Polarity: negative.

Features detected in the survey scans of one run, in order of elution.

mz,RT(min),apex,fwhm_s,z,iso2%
887.688,14.86,3.2e1,6,-,-
159.870,14.86,1.4e1,3,-,-
163.865,14.86,1.3e1,5,-,-
184.860,14.86,1.1e1,4,-,-
572.429,14.87,1.8e1,13,-,-
405.272,14.88,8.1e1,6,-,-
713.174,14.88,1.2e1,4,-,-
160.848,14.89,1.4e1,4,-,-
264.169,14.90,1.0e1,4,-,-
118.923,14.91,2.3e1,5,-,-
208.825,14.91,2.0e1,8,-,-
711.498,14.91,1.8e1,5,-,-
102.935,14.91,1.8e1,10,-,-
485.287,14.92,4.7e1,14,-,-
117.929,14.92,3.4e1,5,-,-
683.488,14.92,2.7e1,5,-,-
293.179,14.92,2.6e1,3,-,-
915.696,14.92,1.5e1,4,-,-
134.894,14.93,6.4e1,9,-,-
325.183,14.93,2.5e1,8,-,-
136.872,14.93,2.1e1,5,-,-
297.233,14.93,1.0e1,4,-,-
101.930,14.94,2.0e1,4,-,-
486.288,14.94,1.4e1,4,-,-
127.872,14.95,1.2e1,6,-,-
172.833,14.96,7.6e1,27,-,-
902.686,14.96,2.3e1,9,-,-
125.926,14.96,2.1e1,7,-,-
485.278,14.97,4.9e1,13,-,-
138.871,14.97,1.6e1,10,-,-
218.820,14.97,1.5e1,9,-,-
713.193,14.97,1.3e1,4,-,-
101.934,14.97,1.3e1,6,-,-
439.301,14.97,1.1e1,4,-,-
183.853,14.97,8.1e0,3,-,-
888.707,14.98,1.9e1,3,-,-
199.799,14.98,1.6e1,7,-,-
509.324,14.98,1.1e1,5,-,-
712.484,14.99,1.2e1,4,-,-
411.266,14.99,1.1e1,4,-,-
120.903,14.99,1.1e1,8,-,-
451.340,15.00,3.2e1,5,-,-
406.275,15.00,2.9e1,14,-,-
144.916,15.01,1.5e1,4,-,-
184.867,15.01,1.2e1,8,-,-
138.869,15.02,1.5e1,4,-,-
169.885,15.02,1.1e1,5,-,-
176.860,15.02,1.0e1,4,-,-
887.683,15.03,3.8e1,10,-,-
114.937,15.03,2.0e1,7,-,-
407.266,15.03,1.4e1,4,-,-
318.741,15.03,1.1e1,5,-,-
125.873,15.03,8.1e0,3,-,-
144.922,15.04,1.9e1,3,-,-
153.868,15.04,1.1e1,5,-,-
492.117,15.04,2.3e1,8,-,-
433.322,15.04,9.1e0,4,-,-
801.530,15.04,9.1e0,3,-,-
134.893,15.05,7.3e1,16,1,-
174.827,15.05,3.3e1,6,-,-
701.487,15.05,9.1e0,4,-,-
779.472,15.05,8.1e0,5,-,-
321.226,15.06,1.6e1,3,-,-
210.820,15.07,3.4e1,9,-,-
572.436,15.07,2.5e1,6,-,-
713.507,15.07,1.6e1,3,-,-
453.321,15.07,1.1e1,4,-,-
159.872,15.07,9.1e0,5,-,-
199.854,15.08,3.7e1,10,-,-
201.848,15.08,1.1e1,7,-,-
263.165,15.09,5.9e1,22,-,-
887.697,15.09,4.1e1,4,-,-
197.808,15.09,3.4e1,14,-,-
493.102,15.09,1.3e1,6,-,-
901.667,15.09,3.2e1,4,-,-
573.418,15.09,1.4e1,4,-,-
160.839,15.10,2.5e1,6,-,-
199.803,15.10,1.2e1,3,-,-
197.857,15.10,1.0e1,8,-,-
495.341,15.13,2.7e1,5,-,-
433.330,15.13,1.8e1,4,-,-
117.928,15.14,5.0e1,8,-,-
485.286,15.14,4.3e1,5,-,-
467.329,15.14,2.7e1,7,-,-
903.686,15.14,2.6e1,6,-,-
174.868,15.14,1.7e1,6,-,-
479.361,15.14,1.5e1,8,-,-
169.880,15.14,9.3e0,4,-,-
902.704,15.15,2.7e1,6,-,-
465.323,15.15,2.6e1,5,-,-
160.843,15.15,2.5e1,19,-,-
125.927,15.15,2.0e1,5,-,-
683.511,15.16,3.4e1,10,-,-
325.186,15.16,2.4e1,5,-,-
915.728,15.16,1.4e1,5,-,-
396.268,15.17,3.1e1,3,-,-
901.683,15.18,3.8e1,3,-,-
174.829,15.18,3.5e1,3,-,-
481.337,15.18,2.4e1,6,-,-
711.522,15.18,1.7e1,7,-,-
925.237,15.18,1.5e1,5,-,-
210.827,15.19,2.0e1,5,-,-
572.432,15.20,3.2e1,3,-,-
118.898,15.20,1.1e1,5,-,-
136.889,15.20,5.1e1,16,-,-
197.811,15.20,3.1e1,4,-,-
216.857,15.20,2.9e1,5,-,-
113.926,15.20,2.7e1,27,-,-
406.277,15.21,3.3e1,8,-,-
114.932,15.21,2.2e1,5,-,-
192.831,15.21,1.2e1,7,-,-
197.860,15.22,1.3e1,5,-,-
639.485,15.23,1.2e1,4,-,-
136.892,15.24,4.0e1,9,-,-
902.670,15.24,3.8e1,4,-,-
641.423,15.24,2.5e1,6,-,-
486.291,15.24,1.9e1,5,-,-
433.338,15.24,1.0e1,6,-,-
117.924,15.25,5.4e1,5,-,-
308.751,15.25,2.3e1,4,-,-
321.221,15.25,1.9e1,11,-,-
208.826,15.26,2.9e1,5,-,-
114.935,15.27,3.2e1,7,-,-
915.666,15.28,1.7e1,3,-,-
697.484,15.29,3.4e1,4,-,-
118.930,15.29,2.6e1,4,-,-
164.837,15.29,1.4e1,4,-,-
480.359,15.31,1.8e1,4,-,-
199.851,15.31,5.8e1,14,-,-
683.512,15.31,4.6e1,4,-,-
216.853,15.32,3.4e1,5,-,-
887.693,15.33,7.8e1,11,-,-
492.111,15.33,3.8e1,14,-,-
425.264,15.33,2.4e1,9,1,-
925.229,15.33,2.0e1,4,-,-
705.506,15.33,1.8e1,5,-,-
325.182,15.34,2.8e1,8,-,-
641.428,15.34,2.1e1,5,-,-
117.927,15.35,6.5e1,29,-,-
208.824,15.35,2.2e1,6,-,-
713.180,15.35,1.9e1,6,-,-
162.840,15.36,3.6e1,26,-,-
699.507,15.36,2.1e1,3,-,-
264.172,15.36,1.7e1,6,-,-
669.512,15.36,3.1e1,5,-,-
174.868,15.36,1.6e1,7,-,-
114.935,15.37,3.1e1,9,-,-
219.846,15.37,1.9e1,4,-,-
458.324,15.38,1.7e1,3,-,-
493.114,15.38,1.4e1,3,-,-
714.171,15.38,1.3e1,4,-,-
283.783,15.38,1.2e1,6,-,-
901.671,15.39,6.6e1,14,-,-
210.821,15.39,2.1e1,2,-,-
725.539,15.39,1.5e1,3,-,-
112.984,15.40,3.5e1,13,-,-
684.500,15.40,3.2e1,7,-,-
497.333,15.40,1.6e1,3,-,-
685.513,15.41,3.1e1,5,-,-
667.513,15.41,2.6e1,4,-,-
395.255,15.42,4.4e1,7,-,-
492.109,15.42,3.9e1,3,-,-
439.273,15.42,1.5e1,3,-,-
479.372,15.42,6.2e1,5,-,-
406.269,15.42,3.7e1,8,-,-
125.928,15.42,2.8e1,20,-,-
113.922,15.42,1.9e1,4,-,-
493.376,15.42,1.2e1,4,-,-
714.498,15.42,1.1e1,4,-,-
686.485,15.42,1.1e1,6,-,-
683.515,15.43,5.5e1,3,-,-
101.930,15.43,3.7e1,20,-,-
572.433,15.43,3.6e1,10,-,-
325.186,15.43,2.6e1,4,-,-
118.904,15.43,2.0e1,4,-,-
293.178,15.44,3.9e1,4,-,-
903.685,15.45,4.9e1,10,1,-
485.280,15.45,4.0e1,4,1,-
127.874,15.45,1.3e1,3,-,-
925.227,15.46,2.2e1,12,-,-
467.324,15.47,2.5e1,6,-,-
573.430,15.47,2.1e1,6,-,-
210.824,15.47,1.9e1,10,-,-
480.386,15.47,1.2e1,5,-,-
170.833,15.47,5.0e1,17,-,-
174.829,15.47,2.4e1,6,-,-
668.530,15.47,1.6e1,6,-,-
887.689,15.48,8.6e1,15,-,-
136.894,15.48,4.3e1,3,-,-
241.799,15.48,1.8e1,5,-,-
629.439,15.48,1.7e1,3,-,-
118.899,15.48,1.6e1,6,-,-
299.257,15.48,1.2e1,5,-,-
643.445,15.48,1.2e1,5,-,-
815.470,15.48,9.1e0,5,-,-
219.835,15.49,2.4e1,4,-,-
241.795,15.49,1.5e1,7,-,-
1119.824,15.49,1.5e1,12,-,-
184.866,15.50,1.5e1,6,-,-
931.680,15.51,1.7e1,4,-,-
1077.786,15.51,1.4e1,6,-,-
168.837,15.52,3.1e1,3,-,-
713.164,15.52,2.1e1,5,-,-
509.335,15.52,1.2e1,4,-,-
200.854,15.53,4.8e1,3,-,-
465.339,15.53,3.9e1,6,-,-
293.178,15.53,3.5e1,4,-,-
713.174,15.53,2.0e1,6,-,-
1050.810,15.53,1.9e1,5,-,-
113.924,15.53,1.8e1,11,-,-
471.334,15.53,1.5e1,5,-,-
917.638,15.53,1.4e1,4,-,-
174.862,15.53,1.4e1,8,-,-
208.822,15.53,3.5e1,12,-,-
483.338,15.53,3.1e1,4,-,-
144.920,15.53,2.2e1,6,-,-
495.105,15.53,2.0e1,4,-,-
703.529,15.53,1.0e1,3,-,-
902.670,15.54,6.5e1,6,-,-
112.987,15.54,3.5e1,4,-,-
264.165,15.55,1.7e1,6,-,-
778.444,15.55,1.4e1,5,-,-
926.193,15.56,9.9e0,3,-,-
637.525,15.56,9.1e0,3,-,-
162.841,15.57,3.3e1,5,-,-
249.150,15.57,1.6e1,5,-,-
1120.835,15.58,1.6e1,6,-,-
926.237,15.58,1.8e1,7,-,-
1078.760,15.58,1.2e1,5,-,-
483.350,15.59,2.3e1,9,-,-
135.896,15.59,1.6e1,10,-,-
492.107,15.60,6.3e1,6,-,-
903.671,15.61,5.9e1,12,-,-
195.813,15.61,4.8e1,15,-,-
889.690,15.61,2.8e1,10,-,-
164.836,15.61,1.7e1,4,-,-
703.487,15.61,1.5e1,5,-,-
221.844,15.61,1.4e1,2,-,-
695.575,15.61,1.3e1,6,-,-
197.860,15.61,1.1e1,5,-,-
669.495,15.62,3.7e1,4,-,-
325.180,15.62,2.4e1,5,-,-
174.830,15.62,2.0e1,8,-,-
283.783,15.62,1.6e1,6,-,-
509.367,15.62,1.5e1,5,-,-
573.416,15.63,2.8e1,4,-,-
114.936,15.63,2.3e1,9,-,-
321.217,15.63,2.3e1,9,-,-
831.627,15.64,2.2e1,8,-,-
1050.807,15.64,2.0e1,4,-,-
709.573,15.64,1.4e1,7,-,-
714.179,15.64,1.3e1,7,-,-
465.346,15.64,4.3e1,9,-,-
308.751,15.64,2.4e1,6,-,-
381.279,15.65,8.7e1,4,1,-
888.694,15.66,6.6e1,25,-,-
168.839,15.66,2.9e1,3,-,-
915.671,15.67,2.6e1,17,-,-
713.488,15.67,1.9e1,3,-,-
249.146,15.67,1.5e1,4,-,-
629.441,15.67,1.3e1,5,-,-
683.512,15.68,6.6e1,14,-,-
160.844,15.68,5.3e1,5,-,-
496.098,15.68,3.0e1,6,-,-
172.828,15.68,3.0e1,7,-,-
667.511,15.68,2.7e1,14,-,-
917.664,15.68,2.6e1,8,-,-
805.599,15.68,1.9e1,5,-,-
926.225,15.68,1.9e1,5,-,-
832.628,15.69,2.0e1,6,-,-
593.150,15.69,9.0e0,3,-,-
219.842,15.69,3.3e1,5,-,-
697.510,15.69,2.9e1,3,-,-
123.901,15.69,1.0e1,10,-,-
465.337,15.70,5.3e1,4,-,-
118.928,15.70,2.3e1,6,-,-
425.268,15.70,2.3e1,7,-,-
714.523,15.70,1.9e1,5,-,-
310.742,15.70,1.8e1,4,-,-
669.512,15.71,4.2e1,4,-,-
699.486,15.71,3.1e1,8,-,-
1077.780,15.71,2.1e1,3,-,-
102.935,15.71,1.3e1,7,-,-
481.332,15.72,5.3e1,7,-,-
114.933,15.72,2.6e1,9,-,-
573.425,15.72,2.6e1,3,-,-
234.819,15.72,2.2e1,6,-,-
170.834,15.73,3.5e1,9,-,-
925.225,15.73,2.1e1,12,-,-
701.504,15.73,1.8e1,4,-,-
943.719,15.73,1.8e1,4,-,-
325.189,15.73,1.7e1,7,-,-
135.895,15.73,1.3e1,5,-,-
395.259,15.74,2.1e1,4,-,-
197.809,15.75,7.3e1,13,-,-
199.805,15.75,3.7e1,7,-,-
452.341,15.75,2.4e1,4,-,-
208.823,15.75,1.7e1,5,-,-
195.810,15.76,5.8e1,9,-,-
669.505,15.76,4.4e1,5,-,-
713.165,15.76,3.0e1,6,1,-
172.832,15.76,2.5e1,3,-,-
1050.779,15.76,2.0e1,5,-,-
637.159,15.77,1.4e1,5,-,-
1065.777,15.77,1.0e1,5,-,-
845.612,15.78,3.1e1,6,-,-
118.905,15.78,1.2e1,4,-,-
888.698,15.79,7.5e1,9,-,-
117.925,15.79,5.9e1,26,-,-
1049.794,15.79,4.4e1,12,-,-
628.442,15.79,1.7e1,4,-,-
321.217,15.79,1.7e1,2,-,-
509.333,15.80,4.2e1,3,1,-
889.689,15.80,4.0e1,6,-,-
469.339,15.80,1.5e1,6,-,-
293.177,15.81,2.9e1,6,-,-
168.836,15.81,1.9e1,11,-,-
112.985,15.82,5.4e1,16,-,-
125.927,15.82,3.8e1,24,-,-
357.162,15.82,3.3e1,6,-,-
153.868,15.82,2.3e1,7,-,-
355.160,15.83,4.5e1,8,-,-
406.268,15.83,4.1e1,23,-,-
846.614,15.83,3.2e1,7,-,-
916.711,15.83,2.8e1,5,-,-
482.342,15.83,2.1e1,5,-,-
832.634,15.83,1.9e1,6,-,-
135.895,15.83,1.4e1,8,-,-
359.155,15.83,1.3e1,5,-,-
144.923,15.84,3.0e1,2,-,-
137.891,15.84,1.0e1,3,-,-
888.683,15.85,8.3e1,2,-,-
199.849,15.85,7.0e1,31,-,-
451.328,15.85,6.1e1,10,-,-
221.841,15.85,3.2e1,16,-,-
356.160,15.85,2.5e1,6,-,-
374.132,15.85,1.9e1,3,-,-
155.864,15.85,1.7e1,3,-,-
101.931,15.86,3.5e1,25,-,-
1026.519,15.86,2.1e1,5,-,-
714.485,15.86,1.7e1,5,-,-
125.876,15.86,1.6e1,3,-,-
409.274,15.86,8.3e1,6,-,-
684.521,15.86,7.5e1,4,-,-
916.678,15.86,2.6e1,7,-,-
437.333,15.86,2.6e1,7,-,-
114.935,15.86,2.1e1,15,-,-
1119.843,15.86,2.1e1,5,1,-
223.829,15.86,1.7e1,6,-,-
264.165,15.86,1.7e1,6,-,-
700.503,15.87,1.9e1,3,-,-
703.476,15.87,1.2e1,5,-,-
117.927,15.89,6.3e1,7,-,-
136.892,15.89,5.7e1,15,-,-
697.490,15.89,4.5e1,4,-,-
216.853,15.89,2.5e1,8,-,-
381.280,15.89,2.0e1,4,-,-
915.686,15.90,3.8e1,14,-,-
241.796,15.90,1.9e1,12,-,-
174.828,15.90,8.7e0,4,-,-
485.298,15.91,5.0e1,4,-,-
701.520,15.91,5.0e1,11,-,-
144.920,15.91,3.1e1,4,-,-
1077.777,15.91,2.4e1,4,-,-
669.502,15.92,3.9e1,2,-,-
1012.561,15.93,2.0e1,6,-,-
1028.553,15.93,1.9e1,4,-,-
453.339,15.94,8.3e1,5,-,-
219.846,15.94,4.5e1,7,-,-
466.336,15.94,2.0e1,6,-,-
127.874,15.94,1.7e1,6,-,-
493.099,15.94,1.5e1,4,-,-
883.674,15.94,1.3e1,3,-,-
889.683,15.95,4.0e1,5,-,-
113.926,15.95,3.5e1,34,-,-
904.680,15.95,3.4e1,4,-,-
715.495,15.95,1.9e1,6,-,-
263.165,15.96,8.6e1,22,1,-
873.658,15.96,2.8e1,7,-,-
944.691,15.96,1.6e1,3,-,-
1049.801,15.97,4.2e1,8,-,-
713.178,15.97,3.0e1,14,-,-
592.179,15.97,1.2e1,5,-,-
102.933,15.97,1.1e1,4,-,-
1064.726,15.97,1.1e1,4,-,-
494.095,15.97,3.9e1,3,-,-
134.863,15.97,1.6e1,5,-,-
201.799,15.97,1.1e1,4,-,-
925.219,15.98,2.5e1,11,-,-
915.663,15.99,3.6e1,4,-,-
657.511,16.00,4.8e1,5,-,-
780.379,16.01,2.2e1,3,-,-
208.825,16.01,1.6e1,9,-,-
200.855,16.02,6.8e1,42,-,-
406.273,16.02,4.4e1,5,-,-
452.334,16.02,2.7e1,7,-,-
1027.548,16.02,2.2e1,7,-,-
1029.564,16.02,1.7e1,3,-,-
206.822,16.02,1.2e1,5,-,-
669.498,16.03,4.1e1,5,-,-
